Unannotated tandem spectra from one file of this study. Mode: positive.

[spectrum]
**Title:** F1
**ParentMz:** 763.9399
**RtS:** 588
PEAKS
763.9404 <100>

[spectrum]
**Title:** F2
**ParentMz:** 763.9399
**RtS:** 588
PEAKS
227.2023 <20>; 763.9443 <100>

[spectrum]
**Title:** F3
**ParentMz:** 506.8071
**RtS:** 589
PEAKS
54.0095 <100>; 68.0123 <16>; 130.1594 <21>; 205.0867 <8>; 227.2012 <18>; 261.2225 <9>;
301.1421 <13>; 335.2591 <9>; 353.2697 <63>; 354.2730 <13>; 355.2469 <14>; 367.2631 <20>;
375.2520 <14>; 399.2727 <13>; 409.2743 <13>; 410.2846 <7>; 429.3736 <23>; 430.3766 <8>;
441.2834 <7>; 443.2984 <12>; 462.7817 <9>; 463.2825 <9>; 465.2591 <7>; 465.2888 <8>;
482.3169 <17>; 482.8170 <11>; 484.7942 <44>; 485.2962 <28>; 485.7964 <9>; 487.2733 <44>;
487.7743 <15>; 488.2731 <11>; 496.3213 <8>; 504.3291 <25>; 504.8311 <14>; 506.8074 <51>

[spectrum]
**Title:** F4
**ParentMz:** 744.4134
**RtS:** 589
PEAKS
54.0093 <100>; 68.0120 <17>; 130.1590 <19>; 227.2006 <16>; 353.2685 <55>; 369.2992 <14>;
429.3727 <68>; 430.3765 <20>; 462.7790 <14>; 482.3151 <17>; 484.7928 <42>; 485.2946 <28>;
487.2717 <42>; 487.7719 <17>; 504.3277 <16>; 506.8058 <36>; 507.3084 <23>; 509.2835 <27>;
509.7842 <14>; 528.8184 <17>; 553.3356 <21>; 695.4197 <14>; 697.8974 <21>; 698.3998 <18>;
700.3907 <29>; 700.8921 <18>; 717.4324 <21>; 719.9111 <34>; 720.4113 <29>; 722.4050 <43>;
722.9039 <25>; 739.4462 <25>; 739.9473 <16>; 741.9240 <46>; 742.4255 <36>; 744.4138 <50>

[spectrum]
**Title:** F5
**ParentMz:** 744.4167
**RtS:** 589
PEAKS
227.2030 <11>; 744.4119 <100>

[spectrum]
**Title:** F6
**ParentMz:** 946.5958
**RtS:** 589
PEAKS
54.0094 <100>; 353.2691 <68>; 484.7928 <42>; 485.2953 <26>; 487.2717 <37>; 506.8058 <33>;
623.2522 <92>; 624.2537 <37>; 639.2822 <75>; 640.2851 <32>; 641.2972 <92>; 642.3004 <38>;
700.3928 <30>; 719.9118 <38>; 720.4122 <30>; 722.4058 <44>; 739.4468 <27>; 741.9252 <51>;
742.4264 <41>; 744.4135 <47>; 744.9117 <34>; 761.4604 <29>; 763.9377 <53>; 764.4395 <42>;
766.4235 <39>; 766.9236 <33>; 785.9518 <43>; 786.4526 <35>; 788.4335 <37>; 807.9647 <26>;
808.4666 <26>; 812.5439 <39>; 902.5695 <56>; 903.5716 <28>; 907.5248 <48>; 946.5956 <57>

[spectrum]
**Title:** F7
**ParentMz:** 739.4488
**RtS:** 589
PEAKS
739.4467 <100>

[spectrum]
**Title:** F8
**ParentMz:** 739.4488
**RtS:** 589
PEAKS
227.2013 <34>; 739.4507 <100>

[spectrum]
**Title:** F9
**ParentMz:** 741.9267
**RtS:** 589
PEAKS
741.9249 <100>

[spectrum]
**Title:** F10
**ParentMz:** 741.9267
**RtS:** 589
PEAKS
227.2015 <19>; 741.9268 <100>

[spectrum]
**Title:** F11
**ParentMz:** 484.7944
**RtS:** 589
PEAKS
227.2012 <100>; 484.7933 <51>

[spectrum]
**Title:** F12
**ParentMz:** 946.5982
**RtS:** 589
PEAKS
227.2007 <18>; 946.5977 <100>

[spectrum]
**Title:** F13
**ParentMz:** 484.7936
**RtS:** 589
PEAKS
54.0094 <100>; 68.0120 <17>; 130.1591 <20>; 149.0231 <7>; 205.0865 <7>; 227.2007 <17>;
261.2214 <7>; 299.1830 <6>; 301.1411 <11>; 335.2583 <8>; 353.2685 <54>; 354.2729 <10>;
355.2459 <8>; 361.1470 <6>; 367.2623 <43>; 367.7630 <15>; 369.2976 <6>; 371.1830 <6>;
375.2511 <11>; 399.2715 <7>; 409.2741 <13>; 429.2781 <7>; 429.3726 <15>; 441.2816 <7>;
443.2921 <9>; 451.2913 <8>; 460.3023 <9>; 462.7806 <23>; 463.2825 <14>; 465.2589 <25>;
465.7593 <9>; 473.8030 <6>; 476.2787 <6>; 482.3156 <16>; 482.8163 <10>; 484.7936 <42>

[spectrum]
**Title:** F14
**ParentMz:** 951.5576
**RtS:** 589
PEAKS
949.5521 <24>; 951.5513 <100>

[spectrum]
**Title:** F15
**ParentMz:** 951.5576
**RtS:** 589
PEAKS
227.2024 <2>; 951.5592 <100>

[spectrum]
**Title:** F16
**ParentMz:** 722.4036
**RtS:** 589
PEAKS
722.4056 <100>

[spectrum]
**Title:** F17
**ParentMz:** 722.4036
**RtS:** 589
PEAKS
227.2012 <11>; 722.3934 <100>

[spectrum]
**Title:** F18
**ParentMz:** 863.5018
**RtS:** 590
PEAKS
54.0094 <97>; 130.1591 <19>; 429.3737 <30>; 462.7809 <33>; 465.2591 <28>; 484.7941 <29>;
485.2969 <21>; 487.2722 <21>; 675.8868 <21>; 678.3812 <25>; 697.8997 <30>; 698.4018 <23>;
700.3925 <38>; 700.8951 <22>; 717.4352 <24>; 719.9133 <41>; 720.4147 <32>; 722.4033 <42>;
722.9051 <28>; 739.4485 <24>; 741.9263 <43>; 742.4288 <33>; 744.4121 <39>; 744.9141 <27>;
761.4614 <21>; 763.9398 <35>; 764.4407 <28>; 766.4215 <29>; 766.9208 <21>; 786.4543 <20>;
814.5184 <22>; 819.4745 <27>; 841.5187 <22>; 858.5455 <92>; 859.5480 <48>; 863.5010 <100>

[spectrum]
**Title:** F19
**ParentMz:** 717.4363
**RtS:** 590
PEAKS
717.4343 <100>

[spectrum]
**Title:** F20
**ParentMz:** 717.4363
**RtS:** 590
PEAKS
227.2007 <32>; 717.4323 <100>

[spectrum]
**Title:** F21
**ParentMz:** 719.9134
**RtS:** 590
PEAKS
227.2006 <23>; 719.9145 <100>

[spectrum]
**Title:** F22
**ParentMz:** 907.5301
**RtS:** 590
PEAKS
54.0097 <100>; 130.1597 <20>; 462.7820 <30>; 465.2605 <32>; 484.7952 <30>; 485.2975 <21>;
487.2738 <30>; 678.3831 <24>; 697.9015 <29>; 700.3926 <35>; 700.8935 <22>; 717.4371 <20>;
719.9147 <35>; 720.4160 <29>; 722.4052 <40>; 722.9055 <28>; 739.4503 <20>; 741.9280 <39>;
742.4297 <30>; 744.4148 <39>; 744.9180 <29>; 763.9422 <32>; 764.4427 <27>; 766.4233 <32>;
766.9249 <22>; 785.9543 <20>; 788.4343 <19>; 819.4767 <23>; 841.5189 <20>; 858.5477 <78>;
859.5497 <41>; 863.5032 <90>; 864.5062 <43>; 902.5739 <83>; 903.5768 <43>; 907.5296 <84>

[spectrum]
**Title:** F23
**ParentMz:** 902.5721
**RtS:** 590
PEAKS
73.0282 <1>; 227.2007 <20>; 756.4968 <1>; 885.5402 <1>; 902.5730 <100>

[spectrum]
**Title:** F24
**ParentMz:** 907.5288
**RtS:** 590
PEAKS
907.5281 <100>

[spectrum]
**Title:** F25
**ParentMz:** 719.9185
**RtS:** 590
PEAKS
54.0099 <94>; 68.0128 <16>; 130.1606 <20>; 227.2035 <18>; 353.2724 <23>; 367.2665 <100>;
367.7681 <37>; 429.3779 <13>; 443.2512 <24>; 462.7859 <29>; 463.2874 <18>; 465.2635 <29>;
484.7993 <22>; 485.3022 <16>; 486.8146 <15>; 487.2784 <16>; 489.2928 <13>; 507.3186 <13>;
508.8280 <23>; 509.3282 <13>; 511.3068 <15>; 653.8802 <14>; 675.8940 <24>; 676.3945 <18>;
678.3864 <30>; 678.8864 <18>; 695.4294 <17>; 697.9075 <32>; 698.4091 <26>; 700.3983 <37>;
700.8995 <25>; 701.4047 <15>; 716.5764 <15>; 717.4438 <21>; 717.9449 <14>; 719.9212 <41>

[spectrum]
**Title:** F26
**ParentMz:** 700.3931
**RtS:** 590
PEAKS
54.0093 <100>; 68.0120 <15>; 130.1591 <19>; 227.2013 <19>; 301.1425 <11>; 331.2859 <16>;
429.3744 <19>; 440.7684 <11>; 441.2768 <11>; 443.2474 <23>; 462.7822 <23>; 463.2829 <14>;
465.2601 <25>; 484.7951 <17>; 485.2975 <12>; 486.8108 <19>; 487.2751 <12>; 487.3097 <13>;
489.2911 <14>; 506.3459 <12>; 507.3123 <10>; 508.8239 <22>; 509.3243 <13>; 511.3014 <12>;
515.3213 <14>; 529.3062 <12>; 653.8742 <13>; 673.4104 <12>; 675.8885 <21>; 676.3895 <17>;
678.3818 <25>; 678.8831 <17>; 695.4243 <16>; 697.9012 <30>; 698.4030 <21>; 700.3953 <39>

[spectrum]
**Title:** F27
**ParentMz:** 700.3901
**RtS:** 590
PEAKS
227.2019 <10>; 700.3801 <100>

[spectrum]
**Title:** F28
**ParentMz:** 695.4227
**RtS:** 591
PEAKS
227.2010 <43>; 695.4221 <100>

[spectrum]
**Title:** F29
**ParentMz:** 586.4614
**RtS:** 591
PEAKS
586.4609 <100>

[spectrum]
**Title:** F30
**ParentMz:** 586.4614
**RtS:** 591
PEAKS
124.9995 <8>; 184.0739 <85>; 586.4623 <100>
